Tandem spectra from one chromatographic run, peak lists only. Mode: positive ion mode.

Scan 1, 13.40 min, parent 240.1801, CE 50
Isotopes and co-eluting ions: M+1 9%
[75.6585,926],[121.2119,999]

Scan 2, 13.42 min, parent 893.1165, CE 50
[569.8157,939],[688.7127,999]

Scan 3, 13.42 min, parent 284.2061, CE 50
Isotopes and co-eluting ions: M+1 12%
[52.6024,869],[52.8396,768],[62.1882,945],[103.4637,871],[127.5156,770],[177.9212,778],[228.4289,999]

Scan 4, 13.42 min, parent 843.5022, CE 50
[426.2038,892],[440.0135,926],[665.8207,805],[665.9554,999]

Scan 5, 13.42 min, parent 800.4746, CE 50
[84.0806,642],[110.0712,999],[128.8764,461],[521.0605,495]

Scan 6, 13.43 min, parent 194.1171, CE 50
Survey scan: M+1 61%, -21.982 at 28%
[58.0650,346],[107.0493,222],[135.0441,999],[194.1170,535]

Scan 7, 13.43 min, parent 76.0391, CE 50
[47.1146,581],[54.2508,719],[56.3336,694],[76.0394,999]

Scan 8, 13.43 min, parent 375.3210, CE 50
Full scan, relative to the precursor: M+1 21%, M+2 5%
[50.9762,745],[151.9093,995],[171.8045,914],[243.0507,999],[369.9286,935]

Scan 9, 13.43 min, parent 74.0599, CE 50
[46.0651,999],[74.0601,84]

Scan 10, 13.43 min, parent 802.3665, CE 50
[84.0811,595],[110.0713,999],[120.0807,421],[127.8997,407],[235.2395,367],[592.8594,415],[632.2811,388]

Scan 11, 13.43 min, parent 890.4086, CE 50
[547.8474,509],[654.3585,858],[767.4439,999]

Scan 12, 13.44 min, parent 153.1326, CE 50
[89.0974,999],[136.1063,263],[153.1326,44]

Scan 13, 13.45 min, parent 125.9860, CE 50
[66.9613,340],[84.9597,507],[95.0130,309],[108.0446,999]

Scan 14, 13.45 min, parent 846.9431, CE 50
[93.0449,221],[110.0711,999],[120.0807,311],[129.1023,342]

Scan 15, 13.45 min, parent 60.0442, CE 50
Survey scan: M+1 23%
[42.0338,22],[43.0178,333],[46.0717,10],[60.0443,999]

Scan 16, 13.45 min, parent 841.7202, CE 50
[412.2306,598],[524.2413,629],[553.3081,636],[654.3574,999]

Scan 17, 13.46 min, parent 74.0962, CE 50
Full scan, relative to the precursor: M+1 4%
[46.0651,113],[74.0964,999]

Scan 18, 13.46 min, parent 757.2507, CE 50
[425.1945,808],[427.4203,938],[456.4534,733],[471.8977,881],[508.0309,853],[552.2728,986],[558.4533,930],[569.7119,790],[601.3238,770],[601.7327,777],[660.0717,829],[724.8989,999]

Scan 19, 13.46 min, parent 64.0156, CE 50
[41.5849,748],[41.9966,838],[42.6002,794],[42.6372,999],[43.4506,831],[45.1300,770],[45.6250,757],[46.6451,769],[46.9629,868],[47.3971,834],[49.2922,786],[50.0968,775],[52.3953,835],[53.1594,929],[54.1177,783],[54.4936,842],[55.2247,774],[59.0372,782]

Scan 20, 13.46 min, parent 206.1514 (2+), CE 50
[58.0651,606],[84.0807,547],[103.4123,475],[123.0802,484],[133.9930,463],[206.1518,999]

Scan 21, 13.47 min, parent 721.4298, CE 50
[86.0968,374],[110.0714,999],[257.9146,330],[261.7903,302],[434.9371,319],[437.0145,310]

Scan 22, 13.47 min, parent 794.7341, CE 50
[198.1930,898],[299.7332,932],[372.9641,907],[462.4543,999],[624.5988,743]

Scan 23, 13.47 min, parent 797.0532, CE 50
[654.3640,745],[767.4434,999]

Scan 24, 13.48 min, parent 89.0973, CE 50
[56.0518,42],[59.0595,106],[89.0975,999]

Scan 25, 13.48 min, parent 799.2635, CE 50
[1004.4579,874],[1117.3717,957],[1429.1321,999]

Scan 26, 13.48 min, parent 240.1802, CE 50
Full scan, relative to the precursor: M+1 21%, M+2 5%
[89.2944,994],[102.1968,999],[128.8162,878]

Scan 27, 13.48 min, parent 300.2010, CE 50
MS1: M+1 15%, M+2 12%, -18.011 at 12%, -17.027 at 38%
[53.7065,999],[55.1085,764],[58.0910,846],[131.9197,794],[173.1831,768],[209.1572,813]

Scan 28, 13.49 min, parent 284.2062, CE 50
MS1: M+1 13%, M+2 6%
[57.5796,954],[59.3906,848],[71.9739,805],[72.1385,787],[75.1727,927],[84.8267,804],[89.2558,850],[97.9997,999],[102.3910,848],[110.1647,779],[219.5620,813],[253.3282,951]

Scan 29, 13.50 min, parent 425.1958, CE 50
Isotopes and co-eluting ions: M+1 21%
[60.1151,545],[95.0609,799],[97.6882,550],[132.4058,550],[219.0697,880],[228.4289,650],[269.4066,582],[278.1434,999]

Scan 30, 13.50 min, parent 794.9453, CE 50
[153.7796,921],[228.6216,988],[229.0210,999],[248.3484,941],[309.6989,922]

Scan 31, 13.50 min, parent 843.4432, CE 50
[514.9326,999]

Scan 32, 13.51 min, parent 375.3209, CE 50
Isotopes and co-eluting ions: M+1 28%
[52.4254,895],[58.2274,999],[86.4262,810],[130.0323,997],[158.1431,807],[166.4273,832],[226.8823,812]

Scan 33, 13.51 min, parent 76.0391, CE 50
[41.5348,592],[43.3010,532],[62.2455,615],[62.3478,539],[68.2814,584],[76.0392,999]

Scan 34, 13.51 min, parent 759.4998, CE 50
[496.1752,999],[533.1127,816]

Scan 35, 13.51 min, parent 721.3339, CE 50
[84.0805,389],[109.8603,295],[110.0714,999],[112.1440,298],[120.0804,415],[464.5318,290],[537.2799,372]

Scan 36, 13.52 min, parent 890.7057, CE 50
[457.9236,474],[553.3054,516],[654.3577,999],[767.4444,794],[839.4354,545],[866.4982,518],[874.8186,494]

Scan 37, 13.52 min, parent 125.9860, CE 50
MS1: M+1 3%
[44.6942,272],[46.8555,249],[56.0958,230],[57.6686,243],[78.5076,230],[84.9600,411],[99.4390,299],[108.0446,999],[118.5137,246]

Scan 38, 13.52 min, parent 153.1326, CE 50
[75.0610,108],[75.0666,103],[89.0973,999],[136.1066,230]

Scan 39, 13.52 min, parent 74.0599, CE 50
[46.0650,999],[74.0600,75]

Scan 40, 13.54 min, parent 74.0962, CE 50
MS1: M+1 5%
[46.0650,111],[74.0963,999]

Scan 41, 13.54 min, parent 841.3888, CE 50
[422.4280,408],[467.1877,449],[484.2826,525],[553.3101,463],[654.3553,745],[744.4447,439],[767.4448,999],[772.4329,583]

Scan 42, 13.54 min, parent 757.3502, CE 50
[533.9938,999]

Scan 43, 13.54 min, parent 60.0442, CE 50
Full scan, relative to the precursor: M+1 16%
[42.0337,16],[43.0178,370],[60.0443,999]

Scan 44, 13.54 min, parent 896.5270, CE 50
[780.2478,782],[886.5009,999]

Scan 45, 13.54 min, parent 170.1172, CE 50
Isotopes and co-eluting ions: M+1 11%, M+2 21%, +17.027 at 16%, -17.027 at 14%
[43.2824,999]

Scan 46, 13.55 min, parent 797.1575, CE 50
[412.2303,782],[437.9638,859],[763.4098,999]

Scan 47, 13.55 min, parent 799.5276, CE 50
[738.6266,999]

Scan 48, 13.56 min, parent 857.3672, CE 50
[110.0713,999],[124.1454,346],[307.0153,288],[353.7806,275],[357.4057,289],[427.8766,302],[480.5099,305]

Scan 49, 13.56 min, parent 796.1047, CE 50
[110.0712,999],[116.8985,529],[181.1869,491],[337.0718,536],[702.8601,619]

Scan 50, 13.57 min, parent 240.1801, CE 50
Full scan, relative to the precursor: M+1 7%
[54.8316,999],[106.8682,876],[140.7728,792]

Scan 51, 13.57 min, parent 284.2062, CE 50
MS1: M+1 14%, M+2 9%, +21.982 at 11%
[61.3195,725],[72.2115,999],[92.7196,833],[108.7807,891],[110.5558,827],[133.6552,731],[145.5943,783],[146.7421,760],[203.5636,973]

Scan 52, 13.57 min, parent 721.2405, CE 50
[84.0807,414],[110.0716,999],[120.0809,234],[124.0401,258]

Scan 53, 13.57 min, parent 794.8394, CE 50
[179.9399,877],[255.7248,881],[265.1105,949],[356.2062,999],[588.0432,918]

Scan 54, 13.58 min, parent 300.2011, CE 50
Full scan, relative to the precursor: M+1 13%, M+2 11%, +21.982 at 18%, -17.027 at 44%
[83.6840,999],[197.4287,775],[262.0742,759]

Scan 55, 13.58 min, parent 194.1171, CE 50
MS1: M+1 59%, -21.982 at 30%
[58.0652,240],[94.9368,64],[107.0490,234],[135.0441,999],[194.1176,509]

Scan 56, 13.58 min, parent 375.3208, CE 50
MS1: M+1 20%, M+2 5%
[109.6814,999]

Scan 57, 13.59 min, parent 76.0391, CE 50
[58.0651,999],[64.6504,555],[70.7427,631],[76.0390,885]

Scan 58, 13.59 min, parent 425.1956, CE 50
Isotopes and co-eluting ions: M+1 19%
[88.3443,871],[218.6814,801],[278.1442,999],[395.0791,737],[423.6031,886]

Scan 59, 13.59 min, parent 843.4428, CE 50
[468.6851,999],[493.7473,859],[581.3207,969]

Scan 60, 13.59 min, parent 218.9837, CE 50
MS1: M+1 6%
[49.7982,866],[51.7377,999],[172.9506,896]

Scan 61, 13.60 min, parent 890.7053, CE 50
[529.2666,239],[553.3057,588],[654.3581,999],[767.4460,880],[768.4471,602],[778.4238,399],[820.4718,426],[840.4509,328],[868.0499,343]

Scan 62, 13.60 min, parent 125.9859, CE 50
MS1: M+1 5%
[64.0430,220],[84.9597,351],[108.0445,999]

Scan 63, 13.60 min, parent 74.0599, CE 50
[46.0650,999],[74.0601,74]

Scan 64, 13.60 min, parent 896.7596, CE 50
[788.0385,999]

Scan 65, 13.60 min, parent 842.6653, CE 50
[110.0712,999],[120.0806,261],[129.1024,364],[525.3476,128]

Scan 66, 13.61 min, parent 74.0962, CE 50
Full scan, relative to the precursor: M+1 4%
[46.0650,107],[74.0963,999]

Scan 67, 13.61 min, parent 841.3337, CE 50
[400.1624,325],[492.8567,356],[553.3092,332],[654.3630,999],[664.3484,368],[767.4456,585],[838.1218,437],[838.3944,487]

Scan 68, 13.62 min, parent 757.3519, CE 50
[1277.0142,856],[3873.4346,898],[4511.1309,964],[5417.6470,999]

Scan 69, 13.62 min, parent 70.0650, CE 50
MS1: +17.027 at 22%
[41.0278,57],[70.0650,999]

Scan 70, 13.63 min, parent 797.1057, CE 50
[647.4682,720],[654.3625,999]

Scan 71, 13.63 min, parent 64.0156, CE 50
[41.9591,999],[47.2576,989],[52.3932,987]

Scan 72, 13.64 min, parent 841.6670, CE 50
[412.2206,450],[553.3083,504],[654.3597,999],[767.4423,714],[772.4366,517],[772.9204,695],[831.1514,438]

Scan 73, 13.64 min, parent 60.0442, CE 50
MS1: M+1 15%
[42.0337,22],[43.0177,345],[45.0573,9],[60.0443,999]

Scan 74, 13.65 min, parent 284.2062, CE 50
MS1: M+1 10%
[69.8469,994],[70.2495,949],[75.2057,999],[77.3125,882],[96.6400,848],[97.2437,954],[159.2596,877],[168.7698,868],[193.0760,770],[228.4372,989]

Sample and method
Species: Homo sapiens (uninfected)
MS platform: Thermo Orbitrap Exploris 240
Health: uninfected
Material: red blood cells
Time: 8 h
Dose: 41 µM
Sample: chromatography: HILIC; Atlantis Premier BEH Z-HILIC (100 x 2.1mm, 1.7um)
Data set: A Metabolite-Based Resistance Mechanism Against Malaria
